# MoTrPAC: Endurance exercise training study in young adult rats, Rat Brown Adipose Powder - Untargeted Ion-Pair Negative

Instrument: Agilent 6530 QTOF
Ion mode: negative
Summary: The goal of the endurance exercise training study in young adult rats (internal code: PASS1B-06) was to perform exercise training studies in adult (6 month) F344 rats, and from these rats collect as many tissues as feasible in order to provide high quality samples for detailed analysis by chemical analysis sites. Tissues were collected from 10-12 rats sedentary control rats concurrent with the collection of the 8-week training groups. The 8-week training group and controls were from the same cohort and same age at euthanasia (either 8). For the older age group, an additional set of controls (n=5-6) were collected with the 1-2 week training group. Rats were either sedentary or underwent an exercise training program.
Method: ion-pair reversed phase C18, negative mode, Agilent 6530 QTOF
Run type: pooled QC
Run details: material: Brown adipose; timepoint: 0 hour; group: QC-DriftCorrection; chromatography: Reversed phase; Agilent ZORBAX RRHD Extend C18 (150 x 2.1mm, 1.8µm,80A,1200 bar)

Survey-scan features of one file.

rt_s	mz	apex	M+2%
128	338.057	9.4e3	-
128	420.060	7.1e3	-
128	356.029	4.0e3	-
128	378.010	3.8e3	-
128	438.031	2.6e3	-
128	360.037	2.3e3	-
128	284.052	2.3e3	-
128	395.974	2.2e3	-
128	436.082	2.1e3	-
128	563.092	2.1e3	-
129	262.070	5.9e3	-
130	491.133	6.2e3	-
130	497.150	2.6e3	-
131	409.130	9.2e3	-
131	415.147	5.8e3	-
131	580.169	3.9e3	46
131	405.105	3.8e3	-
131	644.207	2.9e3	-
131	783.223	2.2e3	-
132	480.203	1.0e4	-
132	339.163	6.2e3	-
132	427.102	5.4e3	51
132	189.097	5.4e3	-
132	568.224	4.1e3	-
132	392.153	3.4e3	-
132	733.244	3.1e3	37
132	520.155	2.9e3	-
132	361.141	2.8e3	-
132	250.952	2.7e3	-
132	152.030	2.7e3	-
132	586.183	2.5e3	-
132	548.154	2.5e3	-
132	399.098	2.3e3	-
132	620.120	2.2e3	-
132	501.149	2.2e3	-
133	486.221	1.1e4	-
133	289.184	1.0e4	-
133	436.242	8.2e3	-
133	530.190	8.0e3	-
133	354.082	6.9e3	-
133	498.174	5.1e3	51
133	639.298	5.1e3	-
133	448.194	4.1e3	-
133	457.180	3.6e3	-
133	492.240	3.1e3	-
133	454.216	3.0e3	-
133	509.106	3.0e3	-
133	689.283	3.0e3	-
133	467.047	2.5e3	-
133	450.192	2.3e3	-
133	475.153	2.2e3	-
133	584.187	2.1e3	-
133	607.291	2.1e3	-
133	535.114	2.1e3	-
133	598.137	2.1e3	-
134	304.103	9.5e3	-
134	430.223	9.1e3	-
134	562.206	6.7e3	-
134	633.279	5.3e3	-
134	683.266	4.4e3	-
134	651.250	4.0e3	-
134	469.136	3.4e3	-
134	342.173	2.9e3	-
134	601.270	2.9e3	-
134	551.139	2.6e3	-
134	473.060	2.6e3	-
134	519.123	2.5e3	-
134	715.281	2.4e3	-
134	310.122	2.2e3	-
135	325.041	6.2e3	-
135	451.164	3.5e3	-
135	533.167	2.5e3	-
135	386.108	2.4e3	-
136	398.062	3.6e3	-
136	380.089	3.0e3	-
136	424.139	2.8e3	-
136	539.125	2.2e3	-
136	484.072	2.1e3	-
137	628.044	3.8e3	-
137	236.003	3.5e3	-
137	462.091	3.0e3	-
137	506.023	2.9e3	-
137	326.988	2.5e3	-
138	381.010	7.5e3	-
138	398.982	5.5e3	-
138	552.059	5.4e3	-
138	463.014	4.8e3	-
138	456.995	4.7e3	-
138	480.986	4.2e3	-
138	610.074	3.7e3	-
138	305.024	3.1e3	-
138	574.949	2.5e3	-
138	554.058	2.5e3	-
138	427.994	2.2e3	-
138	638.975	2.1e3	-
139	452.083	1.0e4	-
139	246.028	4.7e3	-
139	556.973	4.2e3	-
139	634.062	2.8e3	-
139	548.038	2.7e3	-
139	630.041	2.7e3	-
139	616.090	2.6e3	-
139	143.992	2.6e3	-
139	441.008	2.5e3	-
139	289.080	2.5e3	-
139	710.051	2.4e3	-
139	564.015	2.1e3	-
139	407.068	2.1e3	-
140	605.159	5.9e3	-
140	529.176	5.5e3	-
140	464.039	4.7e3	-
140	599.142	3.8e3	-
140	371.083	3.3e3	-
140	705.136	2.8e3	-
140	625.130	2.7e3	-
140	681.145	2.6e3	-
140	687.164	2.4e3	-
140	629.151	2.3e3	-
140	412.067	2.1e3	-
140	624.137	2.1e3	-
141	523.156	1.0e4	-
141	676.233	4.6e3	-
141	617.113	4.1e3	-
141	218.111	3.8e3	-
141	390.050	3.7e3	-
141	652.145	2.4e3	-
141	385.946	2.4e3	-
141	394.072	2.3e3	-
142	541.130	8.5e3	-
142	383.143	5.4e3	-
142	765.278	5.4e3	-
142	759.259	4.1e3	-
142	368.077	3.9e3	-
142	588.211	3.7e3	-
142	366.171	3.5e3	-
142	770.190	3.2e3	-
142	547.150	3.1e3	-
142	776.211	2.8e3	-
142	456.121	2.7e3	-
142	457.125	2.3e3	-
142	535.206	2.3e3	-
143	132.924	1.0e4	-
143	595.338	9.0e3	-
143	417.065	8.1e3	-
143	270.005	8.0e3	-
143	423.083	8.0e3	-
143	683.276	8.0e3	55
143	536.219	7.6e3	43
143	549.215	6.8e3	-
143	576.160	5.8e3	-
143	524.265	5.4e3	-
143	689.295	5.3e3	-
143	618.222	5.0e3	-
143	461.122	4.8e3	-
143	452.209	4.3e3	-
143	288.181	4.3e3	-
143	747.306	4.1e3	-
143	535.110	3.9e3	-
143	677.254	3.7e3	-
143	659.285	3.7e3	-
143	437.037	3.6e3	-
143	830.332	3.1e3	-
143	747.210	3.0e3	-
143	723.220	3.0e3	-
143	446.188	3.0e3	-
143	670.215	2.7e3	-
143	381.138	2.6e3	-
143	528.198	2.6e3	-
143	762.366	2.6e3	-
143	682.256	2.6e3	-
143	696.207	2.5e3	-
143	700.223	2.5e3	-
143	611.306	2.5e3	-
143	901.491	2.4e3	-
143	523.058	2.4e3	-
143	441.058	2.3e3	-
143	918.356	2.3e3	-
143	592.125	2.1e3	-
144	607.292	1.1e4	42
144	742.396	1.0e4	-
144	454.216	9.9e3	-
144	754.349	9.5e3	45
144	306.051	9.2e3	37
144	671.323	8.6e3	-
144	215.065	8.4e3	-
144	612.202	8.2e3	52
144	570.143	6.3e3	-
144	600.250	6.3e3	-
144	760.368	5.9e3	-
144	371.188	5.7e3	-
144	100.934	5.7e3	-
144	748.415	5.1e3	-
144	818.381	5.1e3	-
144	836.352	5.1e3	-
144	895.471	4.7e3	-
144	277.084	4.7e3	-
144	694.207	4.4e3	-
144	889.454	4.4e3	-
144	456.213	4.2e3	-
144	594.132	4.2e3	-
144	310.151	4.2e3	-
144	907.426	4.1e3	-
144	299.138	4.0e3	-
144	295.204	3.7e3	-
144	748.325	3.5e3	-
144	451.204	3.5e3	-
144	534.214	3.3e3	-
144	842.371	3.2e3	-
144	613.312	3.1e3	-
144	596.131	3.0e3	-
144	913.446	3.0e3	-
144	741.287	2.9e3	-
144	730.359	2.9e3	-
144	435.240	2.9e3	-
144	448.281	2.9e3	-
144	691.295	2.8e3	-
144	379.172	2.8e3	-
144	188.046	2.7e3	-
144	989.429	2.7e3	-
144	901.404	2.6e3	-
144	894.268	2.5e3	-
144	582.178	2.5e3	-
144	604.080	2.5e3	-
144	847.284	2.4e3	-
144	385.140	2.4e3	-
144	601.355	2.3e3	-
144	912.335	2.2e3	-
144	687.288	2.2e3	-
144	766.387	2.2e3	-
144	537.109	2.2e3	-
144	720.266	2.2e3	-
144	681.272	2.1e3	-
144	279.040	2.1e3	-
144	752.344	2.1e3	-
144	609.193	2.1e3	-
145	594.230	1.1e4	-
145	136.108	7.5e3	-
145	588.114	7.5e3	56
145	561.171	6.0e3	59
145	435.038	5.1e3	-
145	115.921	4.9e3	-
145	741.191	4.2e3	51
145	453.193	4.1e3	-
145	714.245	4.0e3	-
145	606.276	4.0e3	-
145	200.057	3.8e3	-
145	543.126	3.8e3	-
145	696.275	3.6e3	-
145	702.290	3.5e3	-
145	824.400	3.4e3	-
145	753.329	3.2e3	-
145	677.341	3.1e3	-
145	729.236	3.0e3	-
145	558.164	2.9e3	-
145	460.129	2.9e3	-
145	767.278	2.8e3	-
145	670.118	2.7e3	-
145	1060.501	2.6e3	-
145	441.258	2.5e3	-
145	610.199	2.3e3	-
145	312.069	2.2e3	-
146	388.052	9.0e3	-
146	606.183	5.2e3	-
146	688.186	4.5e3	48
146	465.146	4.4e3	-
146	517.040	4.2e3	-
146	118.929	4.0e3	-
146	110.025	3.8e3	-
146	111.021	3.8e3	-
146	317.103	3.4e3	-
146	771.303	3.0e3	-
146	402.159	2.8e3	-
146	538.121	2.8e3	-
146	303.046	2.8e3	-
146	567.190	2.5e3	-
146	487.089	2.3e3	-
146	467.143	2.2e3	-
147	294.095	9.1e3	-
147	114.935	8.2e3	-
147	376.098	7.0e3	-
147	623.132	4.8e3	-
147	430.078	3.9e3	-
147	499.068	3.7e3	-
147	458.103	3.6e3	-
147	517.139	3.5e3	-
147	625.201	3.2e3	-
147	643.174	3.1e3	-
147	505.086	2.8e3	-
147	701.108	2.6e3	-
147	619.112	2.5e3	-
147	542.131	2.4e3	-
148	325.066	9.0e3	-
148	470.056	8.2e3	-
148	546.041	5.7e3	-
148	487.132	5.5e3	-
148	699.116	4.2e3	-
148	478.142	4.1e3	-
148	472.053	3.8e3	-
148	472.125	3.7e3	-
148	303.943	3.1e3	-
148	611.179	3.0e3	-
148	781.120	2.5e3	-
148	576.104	2.4e3	-
148	467.950	2.2e3	-
148	540.104	2.1e3	-
148	536.058	2.1e3	-
149	534.085	6.1e3	-
149	446.066	4.5e3	-
149	628.043	4.2e3	-
149	528.069	4.2e3	-
149	441.007	3.9e3	-
149	610.070	3.4e3	-
149	506.021	3.1e3	-
149	407.068	3.1e3	-
149	61.990	2.9e3	-
149	554.127	2.9e3	-
149	345.992	2.8e3	-
149	548.036	2.6e3	-
149	382.981	2.4e3	-
150	401.052	4.6e3	-
150	423.032	3.3e3	-
150	710.046	3.0e3	-
150	554.058	2.8e3	-
150	634.060	2.7e3	-
150	570.053	2.6e3	-
150	449.977	2.5e3	-
150	488.051	2.5e3	-
150	483.053	2.2e3	-
150	523.007	2.2e3	-
150	443.001	2.2e3	-
150	287.162	2.1e3	-
151	505.029	2.3e3	-
151	367.974	2.3e3	-
151	543.934	2.2e3	-
151	648.011	2.2e3	-
152	394.961	2.9e3	-
153	463.012	8.7e3	-
153	400.979	4.6e3	-
153	621.001	3.4e3	-
153	143.992	3.3e3	-
153	582.007	2.3e3	-
153	390.863	2.1e3	-
154	545.015	4.5e3	-
154	574.949	4.2e3	-
154	518.950	3.1e3	-
154	550.890	2.8e3	-
154	576.073	2.3e3	-
154	632.891	2.2e3	-
155	158.939	6.6e3	-
155	510.935	3.7e3	-
155	576.939	3.5e3	-
155	680.960	2.8e3	-
155	410.939	2.5e3	-
155	472.864	2.4e3	-
155	291.989	2.3e3	-
155	314.873	2.2e3	-
155	650.931	2.1e3	-
156	236.972	6.2e3	-
156	387.027	3.4e3	-
156	534.921	3.2e3	-
156	632.956	3.1e3	-
156	616.926	2.7e3	87
156	640.968	2.7e3	-
156	610.907	2.1e3	-
157	374.993	8.6e3	-
157	316.979	7.8e3	-
157	456.995	7.6e3	-
157	538.998	5.7e3	-
157	562.987	4.1e3	-
157	434.951	4.1e3	-
157	476.964	4.0e3	-
157	232.870	3.5e3	-
157	592.939	3.0e3	-
157	614.923	2.6e3	-
157	554.874	2.5e3	-
157	399.984	2.2e3	-
158	474.968	9.3e3	-
158	392.965	6.4e3	-
158	516.955	4.9e3	-
158	296.901	4.3e3	-
158	396.876	3.1e3	-
158	334.976	2.9e3	-
158	720.974	2.7e3	-
158	572.839	2.3e3	-
158	478.978	2.2e3	-
159	422.998	6.3e3	-
159	638.973	5.5e3	-
159	498.983	5.5e3	-
159	416.978	4.3e3	-
159	505.000	4.3e3	-
159	598.958	3.8e3	-
159	378.905	3.7e3	-
159	656.954	3.6e3	-
159	580.986	3.6e3	-
159	714.957	2.9e3	-
159	658.938	2.8e3	-
159	511.951	2.7e3	-
159	318.975	2.7e3	-
159	494.937	2.6e3	-
159	412.935	2.5e3	-
